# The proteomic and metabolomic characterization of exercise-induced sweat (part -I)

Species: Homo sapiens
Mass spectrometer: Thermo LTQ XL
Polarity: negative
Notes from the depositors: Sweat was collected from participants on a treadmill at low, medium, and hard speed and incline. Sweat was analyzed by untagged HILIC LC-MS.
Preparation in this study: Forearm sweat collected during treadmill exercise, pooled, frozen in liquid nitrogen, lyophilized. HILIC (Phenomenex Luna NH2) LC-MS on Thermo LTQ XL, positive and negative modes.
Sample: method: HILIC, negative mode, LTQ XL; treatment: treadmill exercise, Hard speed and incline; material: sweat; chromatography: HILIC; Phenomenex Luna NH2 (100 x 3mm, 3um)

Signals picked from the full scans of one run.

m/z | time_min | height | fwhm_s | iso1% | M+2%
129.056 | 6.75 | 2.6e4 | 6 | - | -
191.020 | 6.77 | 7.3e4 | 1 | - | -
100.962 | 6.79 | 2.2e4 | 2 | - | -
128.036 | 6.82 | 3.1e4 | 5 | - | -
203.067 | 6.83 | 3.4e4 | 2 | - | -
121.030 | 6.85 | 4.6e4 | 3 | - | -
233.079 | 6.85 | 4.5e4 | 2 | - | -
129.056 | 6.94 | 2.4e4 | 2 | - | -
123.061 | 6.97 | 2.9e4 | 1 | - | -
166.016 | 6.97 | 1.9e4 | 2 | - | -
128.036 | 6.98 | 2.5e4 | 2 | - | -
121.030 | 7.06 | 3.3e4 | 14 | - | -
106.041 | 7.07 | 2.9e5 | 60 | - | -
128.036 | 7.09 | 2.4e4 | 2 | - | -
128.960 | 7.11 | 5.5e4 | 27 | - | -
129.056 | 7.19 | 2.4e4 | 3 | - | -
121.030 | 7.21 | 2.8e4 | 2 | - | -
186.810 | 7.21 | 2.7e4 | 2 | - | -
229.119 | 7.21 | 2.7e5 | 3 | - | -
183.113 | 7.22 | 6.6e5 | 3 | - | -
173.105 | 7.22 | 4.7e5 | 3 | - | -
219.110 | 7.22 | 1.9e5 | 3 | - | -
247.031 | 7.23 | 3.4e5 | 3 | - | -
121.030 | 7.29 | 3.4e4 | 6 | - | -
186.804 | 7.36 | 2.7e4 | 2 | - | -
241.095 | 7.38 | 3.8e4 | 3 | - | -
154.063 | 7.38 | 3.3e4 | 2 | - | -
129.056 | 7.38 | 3.4e4 | 5 | - | -
121.030 | 7.41 | 3.5e4 | 11 | - | -
154.063 | 7.44 | 3.2e4 | 3 | - | -
283.105 | 7.44 | 7.9e4 | 2 | - | -
186.805 | 7.54 | 3.0e4 | 2 | - | -
211.084 | 7.55 | 4.7e4 | 3 | - | -
129.056 | 7.55 | 2.4e4 | 4 | - | -
121.030 | 7.62 | 3.3e4 | 4 | - | -
129.056 | 7.67 | 2.0e4 | 3 | - | -
186.827 | 7.70 | 2.7e4 | 3 | - | -
186.782 | 7.71 | 2.2e4 | 1 | - | -
180.973 | 7.79 | 2.5e4 | 3 | - | -
186.818 | 7.83 | 2.6e4 | 1 | - | -
129.056 | 7.86 | 2.3e4 | 5 | - | -
129.057 | 7.92 | 3.1e4 | 1 | - | -
186.811 | 7.95 | 3.4e4 | 1 | - | -
121.030 | 7.96 | 3.1e4 | 17 | - | -
180.974 | 7.97 | 3.8e4 | 3 | - | -
118.051 | 8.01 | 3.9e4 | 11 | - | -
129.056 | 8.07 | 2.0e4 | 5 | - | -
121.030 | 8.10 | 3.0e4 | 4 | - | -
180.974 | 8.11 | 2.4e4 | 3 | - | -
114.989 | 8.13 | 4.6e4 | 6 | - | -
159.980 | 8.13 | 3.8e4 | 7 | - | -
158.979 | 8.16 | 3.3e5 | 9 | - | -
160.977 | 8.16 | 5.2e4 | 8 | - | -
118.051 | 8.20 | 2.8e4 | 3 | - | -
109.041 | 8.29 | 1.9e4 | 2 | - | -
121.030 | 8.31 | 3.2e4 | 12 | - | -
128.960 | 8.33 | 4.7e4 | 25 | - | -
186.802 | 8.35 | 2.7e4 | 2 | - | -
109.041 | 8.46 | 2.2e4 | 4 | - | -
129.056 | 8.48 | 2.4e4 | 6 | - | -
186.825 | 8.52 | 2.6e4 | 3 | - | -
186.815 | 8.56 | 2.5e4 | 2 | - | -
186.801 | 8.56 | 2.1e4 | 1 | - | -
129.056 | 8.59 | 2.1e4 | 3 | - | -
109.041 | 8.59 | 2.2e4 | 2 | - | -
129.056 | 8.65 | 2.3e4 | 3 | - | -
186.817 | 8.67 | 2.6e4 | 1 | - | -
180.973 | 8.68 | 3.1e4 | 2 | - | -
118.051 | 8.70 | 3.2e4 | 31 | - | -
129.056 | 8.74 | 2.3e4 | 2 | - | -
135.030 | 8.78 | 4.2e4 | 9 | - | -
109.041 | 8.79 | 2.0e4 | 3 | - | -
129.056 | 8.83 | 2.7e4 | 2 | - | -
180.974 | 8.83 | 2.5e4 | 2 | - | -
109.041 | 8.83 | 2.9e4 | 5 | - | -
186.823 | 8.98 | 2.4e4 | 2 | - | -
109.041 | 9.05 | 2.5e4 | 4 | - | -
136.052 | 9.06 | 2.4e4 | 2 | - | -
107.045 | 9.08 | 2.4e4 | 3 | - | -
129.056 | 9.08 | 2.3e4 | 2 | - | -
118.052 | 9.11 | 4.2e4 | 7 | - | -
129.056 | 9.13 | 2.4e4 | 2 | - | -
118.051 | 9.19 | 2.2e4 | 2 | - | -
129.056 | 9.20 | 2.2e4 | 3 | - | -
109.041 | 9.25 | 2.7e4 | 7 | - | -
129.056 | 9.27 | 2.3e4 | 2 | - | -
107.026 | 9.32 | 2.7e4 | 2 | - | -
118.051 | 9.42 | 3.5e4 | 4 | - | -
109.041 | 9.44 | 2.6e4 | 4 | - | -
129.056 | 9.47 | 2.1e4 | 2 | - | -
186.824 | 9.53 | 2.1e4 | 2 | - | -
118.051 | 9.53 | 1.9e4 | 2 | - | -
186.798 | 9.53 | 2.4e4 | 2 | - | -
109.041 | 9.56 | 3.1e4 | 6 | - | -
136.052 | 9.56 | 2.0e4 | 1 | - | -
118.052 | 9.60 | 2.4e4 | 7 | - | -
186.822 | 9.60 | 2.0e4 | 2 | - | -
107.045 | 9.66 | 3.1e4 | 2 | - | -
135.031 | 9.70 | 3.5e4 | 7 | - | -
186.797 | 9.70 | 2.2e4 | 2 | - | -
186.809 | 9.73 | 2.7e4 | 1 | - | -
136.052 | 9.75 | 2.3e4 | 5 | - | -
109.041 | 9.78 | 3.1e4 | 13 | - | -
107.045 | 9.79 | 2.5e4 | 2 | - | -
118.052 | 9.79 | 2.1e4 | 2 | - | -
186.804 | 9.83 | 2.2e4 | 2 | - | -
107.026 | 9.83 | 2.0e4 | 3 | - | -
129.056 | 9.84 | 2.0e4 | 3 | - | -
186.814 | 9.85 | 2.1e4 | 2 | - | -
186.825 | 9.88 | 2.0e4 | 2 | - | -
109.041 | 9.89 | 2.5e4 | 4 | - | -
134.036 | 9.95 | 1.7e4 | 1 | - | -
135.030 | 9.96 | 4.2e4 | 7 | - | -
129.056 | 9.96 | 2.7e4 | 3 | - | -
109.041 | 10.01 | 2.6e4 | 6 | - | -
136.052 | 10.04 | 2.8e4 | 2 | - | -
109.041 | 10.09 | 2.8e4 | 2 | - | -
129.056 | 10.12 | 2.1e4 | 2 | - | -
107.045 | 10.12 | 1.9e4 | 1 | - | -
134.037 | 10.17 | 2.0e4 | 2 | - | -
121.030 | 10.19 | 4.4e4 | 3 | - | -
129.057 | 10.19 | 2.3e4 | 4 | - | -
134.036 | 10.25 | 1.8e4 | 4 | - | -
186.806 | 10.25 | 2.2e4 | 2 | - | -
129.056 | 10.26 | 2.0e4 | 3 | - | -
186.804 | 10.31 | 2.6e4 | 1 | - | -
129.056 | 10.36 | 2.4e4 | 3 | - | -
186.824 | 10.38 | 2.5e4 | 4 | - | -
134.036 | 10.41 | 3.2e4 | 11 | - | -
118.051 | 10.42 | 2.4e4 | 4 | - | -
129.056 | 10.43 | 2.2e4 | 1 | - | -
114.020 | 10.44 | 2.0e4 | 2 | - | -
129.056 | 10.48 | 2.1e4 | 3 | - | -
118.052 | 10.51 | 2.2e4 | 3 | - | -
135.030 | 10.52 | 3.4e4 | 33 | - | -
114.020 | 10.53 | 2.2e4 | 5 | - | -
129.057 | 10.55 | 1.9e4 | 1 | - | -
134.036 | 10.56 | 2.4e4 | 2 | - | -
118.051 | 10.59 | 2.7e4 | 2 | - | -
145.052 | 10.59 | 2.3e4 | 5 | - | -
186.817 | 10.59 | 2.0e4 | 3 | - | -
111.021 | 10.60 | 1.8e4 | 1 | - | -
114.020 | 10.65 | 2.4e4 | 4 | - | -
186.814 | 10.65 | 2.1e4 | 2 | - | -
174.957 | 10.66 | 2.0e6 | 12 | 3 | 1
146.962 | 10.66 | 8.7e4 | 9 | - | -
242.944 | 10.66 | 3.6e4 | 10 | - | -
186.788 | 10.66 | 2.4e4 | 2 | - | -
122.037 | 10.69 | 2.3e4 | 2 | - | -
130.967 | 10.70 | 4.6e4 | 9 | - | -
178.950 | 10.72 | 5.1e4 | 9 | - | -
304.914 | 10.72 | 9.9e4 | 8 | - | -
114.020 | 10.74 | 2.2e4 | 2 | - | -
134.036 | 10.75 | 2.5e4 | 12 | - | -
123.020 | 10.75 | 1.9e4 | 2 | - | -
120.057 | 10.81 | 2.0e4 | 4 | - | -
129.056 | 10.84 | 1.8e4 | 6 | - | -
304.914 | 10.90 | 3.0e4 | 3 | - | -
129.056 | 10.94 | 2.0e4 | 1 | - | -
122.037 | 10.94 | 2.1e4 | 6 | - | -
106.041 | 10.97 | 7.1e5 | 74 | - | -
114.020 | 10.97 | 2.7e4 | 6 | - | -
134.036 | 10.97 | 3.2e4 | 7 | - | -
125.036 | 10.97 | 2.2e4 | 2 | - | -
110.037 | 11.02 | 1.9e4 | 3 | - | -
111.021 | 11.04 | 2.5e4 | 7 | - | -
114.020 | 11.05 | 2.6e4 | 7 | - | -
122.037 | 11.05 | 1.9e4 | 2 | - | -
186.822 | 11.11 | 2.3e4 | 2 | - | -
129.056 | 11.11 | 1.8e4 | 6 | - | -
186.817 | 11.12 | 2.4e4 | 2 | - | -
120.057 | 11.13 | 2.2e4 | 2 | - | -
135.030 | 11.13 | 3.2e4 | 15 | - | -
122.036 | 11.16 | 2.6e4 | 5 | - | -
186.801 | 11.17 | 2.4e4 | 3 | - | -
111.020 | 11.18 | 2.0e4 | 2 | - | -
145.053 | 11.18 | 2.3e4 | 3 | - | -
114.020 | 11.18 | 2.1e4 | 2 | - | -
107.036 | 11.18 | 2.1e4 | 2 | - | -
125.036 | 11.18 | 1.8e4 | 2 | - | -
120.057 | 11.20 | 2.4e4 | 2 | - | -
186.805 | 11.20 | 1.7e4 | 2 | - | -
125.036 | 11.23 | 2.0e4 | 2 | - | -
122.036 | 11.24 | 2.0e4 | 1 | - | -
129.056 | 11.24 | 2.5e4 | 3 | - | -
114.020 | 11.25 | 1.8e4 | 1 | - | -
122.037 | 11.28 | 2.7e4 | 3 | - | -
114.020 | 11.29 | 2.3e4 | 16 | - | -
186.821 | 11.33 | 1.8e4 | 2 | - | -
120.057 | 11.33 | 2.1e4 | 4 | - | -
122.036 | 11.35 | 2.1e4 | 4 | - | -
135.030 | 11.36 | 3.3e4 | 46 | - | -
128.052 | 11.36 | 2.3e4 | 2 | - | -
136.052 | 11.36 | 4.3e4 | 18 | - | -
145.052 | 11.36 | 2.3e4 | 5 | - | -
111.021 | 11.37 | 2.0e4 | 4 | - | -
107.026 | 11.42 | 4.9e4 | 11 | - | -
186.816 | 11.42 | 2.3e4 | 4 | - | -
120.058 | 11.44 | 1.7e4 | 2 | - | -
186.788 | 11.45 | 1.9e4 | 2 | - | -
186.808 | 11.47 | 2.2e4 | 3 | - | -
129.056 | 11.50 | 1.9e4 | 1 | - | -
145.053 | 11.55 | 2.4e4 | 3 | - | -
186.824 | 11.56 | 2.1e4 | 2 | - | -
134.036 | 11.58 | 2.9e4 | 8 | - | -
109.041 | 11.58 | 5.5e4 | 32 | - | -
107.045 | 11.58 | 4.6e4 | 2 | - | -
114.020 | 11.58 | 3.2e4 | 1 | - | -
186.802 | 11.58 | 2.7e4 | 3 | - | -
122.037 | 11.64 | 2.1e4 | 6 | - | -
104.036 | 11.65 | 3.4e4 | 16 | - | -
129.056 | 11.70 | 1.9e4 | 4 | - | -
186.803 | 11.71 | 2.5e4 | 3 | - | -
111.021 | 11.74 | 2.5e4 | 3 | - | -
128.053 | 11.75 | 1.9e4 | 2 | - | -
186.815 | 11.76 | 1.9e4 | 2 | - | -
186.800 | 11.78 | 2.3e4 | 3 | - | -
129.056 | 11.80 | 1.7e4 | 3 | - | -
128.053 | 11.83 | 1.9e4 | 1 | - | -
128.054 | 11.87 | 1.7e4 | 2 | - | -
128.960 | 11.88 | 4.3e4 | 15 | - | -
186.804 | 11.89 | 2.4e4 | 1 | - | -
186.811 | 11.95 | 2.3e4 | 1 | - | -
107.045 | 11.96 | 2.5e4 | 2 | - | -
186.803 | 11.98 | 2.4e4 | 2 | - | -
129.056 | 11.99 | 2.4e4 | 3 | - | -
134.036 | 12.06 | 2.1e4 | 1 | - | -
136.052 | 12.07 | 2.1e4 | 4 | - | -
107.026 | 12.10 | 2.1e4 | 1 | - | -
104.036 | 12.15 | 3.0e4 | 4 | - | -
100.962 | 12.19 | 2.4e4 | 2 | - | -
107.026 | 12.21 | 1.7e4 | 2 | - | -
104.036 | 12.24 | 2.3e4 | 4 | - | -
136.052 | 12.25 | 2.2e4 | 2 | - | -
100.961 | 12.28 | 2.7e4 | 5 | - | -
109.041 | 12.28 | 2.0e4 | 1 | - | -
186.805 | 12.30 | 2.2e4 | 1 | - | -
109.041 | 12.33 | 2.0e4 | 2 | - | -
186.799 | 12.36 | 2.5e4 | 3 | - | -
104.036 | 12.37 | 2.9e4 | 8 | - | -
135.030 | 12.40 | 3.2e4 | 7 | - | -
100.961 | 12.41 | 2.7e4 | 7 | - | -
129.056 | 12.45 | 2.8e4 | 2 | - | -
186.810 | 12.45 | 2.4e4 | 1 | - | -
135.030 | 12.46 | 3.3e4 | 10 | - | -
186.798 | 12.47 | 1.9e4 | 2 | - | -
104.036 | 12.47 | 2.5e4 | 4 | - | -
186.796 | 12.59 | 2.5e4 | 2 | - | -
129.056 | 12.61 | 2.7e4 | 13 | - | -
135.030 | 12.65 | 2.7e4 | 2 | - | -
140.987 | 12.66 | 1.9e4 | 1 | - | -
128.960 | 12.78 | 2.7e4 | 5 | - | -
140.987 | 12.80 | 2.4e4 | 4 | - | -
186.799 | 12.80 | 2.4e4 | 3 | - | -
104.036 | 12.82 | 2.9e4 | 21 | - | -
128.960 | 12.82 | 2.4e4 | 8 | - | -
104.036 | 12.91 | 2.6e4 | 1 | - | -
186.816 | 12.93 | 2.3e4 | 2 | - | -
140.987 | 12.96 | 2.8e4 | 2 | - | -
135.030 | 12.97 | 4.0e4 | 7 | - | -
104.036 | 12.98 | 2.5e4 | 4 | - | -
186.799 | 12.98 | 2.4e4 | 2 | - | -
140.987 | 13.00 | 2.2e4 | 2 | - | -
104.036 | 13.07 | 3.2e4 | 2 | - | -
128.960 | 13.12 | 2.6e4 | 5 | - | -
186.804 | 13.13 | 2.5e4 | 3 | - | -
104.036 | 13.17 | 2.6e4 | 4 | - | -
186.809 | 13.17 | 2.2e4 | 2 | - | -
140.987 | 13.18 | 2.4e4 | 3 | - | -
186.805 | 13.26 | 5.2e4 | 1 | - | -
104.036 | 13.32 | 2.3e4 | 4 | - | -
140.987 | 13.32 | 2.1e4 | 2 | - | -
186.799 | 13.35 | 3.0e4 | 2 | - | -
137.009 | 13.37 | 2.6e4 | 2 | - | -
128.960 | 13.39 | 3.3e4 | 5 | - | -
121.030 | 13.41 | 3.6e4 | 2 | - | -
129.056 | 13.45 | 4.2e4 | 14 | - | -
186.807 | 13.45 | 2.6e4 | 2 | - | -
128.960 | 13.45 | 2.2e4 | 2 | - | -
186.785 | 13.46 | 2.6e4 | 2 | - | -
135.031 | 13.52 | 4.3e4 | 11 | - | -
186.816 | 13.52 | 3.1e4 | 3 | - | -
129.056 | 13.55 | 2.9e4 | 3 | - | -
186.810 | 13.57 | 3.0e4 | 1 | - | -
121.030 | 13.58 | 3.2e4 | 14 | - | -
129.056 | 13.58 | 3.0e4 | 3 | - | -
128.960 | 13.66 | 2.5e4 | 6 | - | -
257.069 | 13.70 | 2.5e4 | 2 | - | -
121.030 | 13.70 | 3.0e4 | 9 | - | -
186.800 | 13.72 | 2.7e4 | 2 | - | -
128.960 | 13.73 | 3.0e4 | 3 | - | -
257.069 | 13.74 | 1.9e4 | 2 | - | -
186.803 | 13.75 | 3.2e4 | 1 | - | -
186.811 | 13.81 | 3.0e4 | 4 | - | -
135.030 | 13.83 | 4.3e4 | 14 | - | -
186.817 | 13.87 | 2.5e4 | 2 | - | -
186.791 | 13.88 | 2.8e4 | 2 | - | -
121.030 | 13.93 | 3.0e4 | 4 | - | -
121.030 | 13.97 | 3.2e4 | 2 | - | -
186.815 | 13.98 | 3.0e4 | 2 | - | -
257.070 | 13.98 | 3.0e4 | 1 | - | -
129.056 | 14.01 | 3.8e4 | 38 | - | -
257.069 | 14.01 | 2.8e4 | 2 | - | -
104.036 | 14.03 | 2.5e4 | 2 | - | -
121.030 | 14.04 | 3.2e4 | 2 | - | -
186.817 | 14.05 | 2.6e4 | 3 | - | -
128.960 | 14.07 | 3.5e4 | 2 | - | -
257.070 | 14.08 | 3.4e4 | 6 | - | -
121.030 | 14.10 | 2.9e4 | 7 | - | -
186.806 | 14.13 | 2.7e4 | 2 | - | -
166.015 | 14.14 | 1.9e4 | 1 | - | -
186.817 | 14.18 | 2.3e4 | 2 | - | -
128.960 | 14.23 | 3.1e4 | 6 | - | -
257.070 | 14.26 | 2.9e4 | 5 | - | -
186.796 | 14.29 | 2.6e4 | 1 | - | -
121.030 | 14.39 | 4.2e4 | 7 | - | -
186.803 | 14.44 | 3.5e4 | 2 | - | -
186.811 | 14.49 | 3.4e4 | 5 | - | -
129.056 | 14.50 | 3.3e4 | 5 | - | -
135.031 | 14.55 | 2.8e4 | 1 | - | -
100.961 | 14.58 | 6.8e4 | 40 | - | -
257.070 | 14.59 | 3.3e4 | 1 | - | -
186.793 | 14.59 | 3.0e4 | 2 | - | -
129.056 | 14.60 | 3.1e4 | 2 | - | -
121.030 | 14.61 | 2.8e4 | 4 | - | -
257.070 | 14.62 | 4.2e4 | 2 | - | -
135.030 | 14.63 | 4.7e4 | 6 | - | -
186.809 | 14.63 | 3.4e4 | 2 | - | -
128.960 | 14.66 | 2.6e4 | 2 | - | -
257.070 | 14.67 | 3.5e4 | 4 | - | -
104.036 | 14.67 | 2.3e4 | 3 | - | -
121.030 | 14.69 | 3.0e4 | 2 | - | -
128.960 | 14.73 | 4.2e4 | 3 | - | -
129.056 | 14.73 | 3.0e4 | 6 | - | -
129.056 | 14.81 | 3.2e4 | 3 | - | -
257.071 | 14.83 | 4.0e4 | 5 | - | -
135.030 | 14.83 | 3.9e4 | 9 | - | -
186.795 | 14.86 | 3.2e4 | 2 | - | -
129.056 | 14.87 | 3.3e4 | 3 | - | -
257.070 | 14.91 | 3.1e4 | 2 | - | -
135.031 | 14.92 | 3.3e4 | 2 | - | -
128.960 | 14.92 | 3.0e4 | 9 | - | -
121.030 | 14.93 | 3.1e4 | 2 | - | -
257.070 | 14.98 | 4.5e4 | 4 | - | -
257.070 | 15.07 | 4.0e4 | 7 | - | -
128.960 | 15.07 | 2.9e4 | 8 | - | -
129.056 | 15.08 | 3.0e4 | 12 | - | -
121.030 | 15.11 | 3.0e4 | 6 | - | -
186.814 | 15.13 | 3.4e4 | 2 | - | -
135.031 | 15.14 | 4.0e4 | 6 | - | -
121.030 | 15.22 | 3.1e4 | 2 | - | -
186.794 | 15.23 | 1.9e4 | 1 | - | -
129.056 | 15.24 | 2.9e4 | 6 | - | -
257.070 | 15.26 | 3.6e4 | 7 | - | -
128.961 | 15.27 | 3.2e4 | 2 | - | -
257.071 | 15.31 | 3.4e4 | 2 | - | -
121.030 | 15.32 | 2.7e4 | 4 | - | -
135.030 | 15.35 | 3.9e4 | 7 | - | -
128.960 | 15.35 | 3.6e4 | 5 | - | -
257.069 | 15.39 | 3.3e4 | 5 | - | -
186.808 | 15.43 | 3.3e4 | 3 | - | -
128.960 | 15.46 | 2.8e4 | 5 | - | -
186.803 | 15.48 | 3.5e4 | 2 | - | -
129.056 | 15.51 | 4.0e4 | 3 | - | -
257.069 | 15.53 | 3.0e4 | 3 | - | -
128.960 | 15.57 | 3.4e4 | 7 | - | -
129.056 | 15.61 | 3.2e4 | 8 | - | -
121.030 | 15.63 | 3.2e4 | 4 | - | -
128.960 | 15.67 | 2.7e4 | 5 | - | -
121.030 | 15.70 | 3.4e4 | 3 | - | -
135.030 | 15.72 | 4.1e4 | 6 | - | -
257.070 | 15.75 | 3.7e4 | 2 | - | -
186.800 | 15.75 | 3.2e4 | 2 | - | -
135.030 | 15.81 | 3.2e4 | 2 | - | -
129.056 | 15.84 | 3.2e4 | 5 | - | -
128.960 | 15.85 | 4.1e4 | 8 | - | -
257.070 | 15.90 | 3.7e4 | 7 | - | -
135.030 | 15.90 | 2.7e4 | 4 | - | -
186.810 | 15.93 | 3.3e4 | 3 | - | -
129.056 | 15.94 | 2.9e4 | 3 | - | -
186.789 | 15.95 | 2.8e4 | 2 | - | -
128.960 | 15.98 | 3.1e4 | 9 | - | -
166.016 | 16.01 | 2.4e4 | 2 | - | -
129.056 | 16.02 | 3.1e4 | 4 | - | -
135.030 | 16.02 | 3.0e4 | 9 | - | -
121.030 | 16.06 | 3.0e4 | 2 | - | -
129.056 | 16.09 | 2.8e4 | 1 | - | -
128.960 | 16.11 | 2.4e4 | 1 | - | -
135.030 | 16.12 | 2.8e4 | 3 | - | -
121.030 | 16.14 | 3.2e4 | 5 | - | -
186.829 | 16.20 | 2.4e4 | 2 | - | -
128.960 | 16.22 | 4.2e4 | 7 | - | -
100.961 | 16.23 | 4.5e4 | 14 | - | -
186.815 | 16.26 | 3.0e4 | 1 | - | -
186.782 | 16.28 | 3.0e4 | 1 | - | -
128.960 | 16.30 | 3.9e4 | 10 | - | -
257.071 | 16.31 | 3.7e4 | 8 | - | -
257.070 | 16.38 | 4.5e4 | 3 | - | -
186.801 | 16.38 | 3.3e4 | 4 | - | -
135.030 | 16.40 | 2.6e4 | 2 | - | -
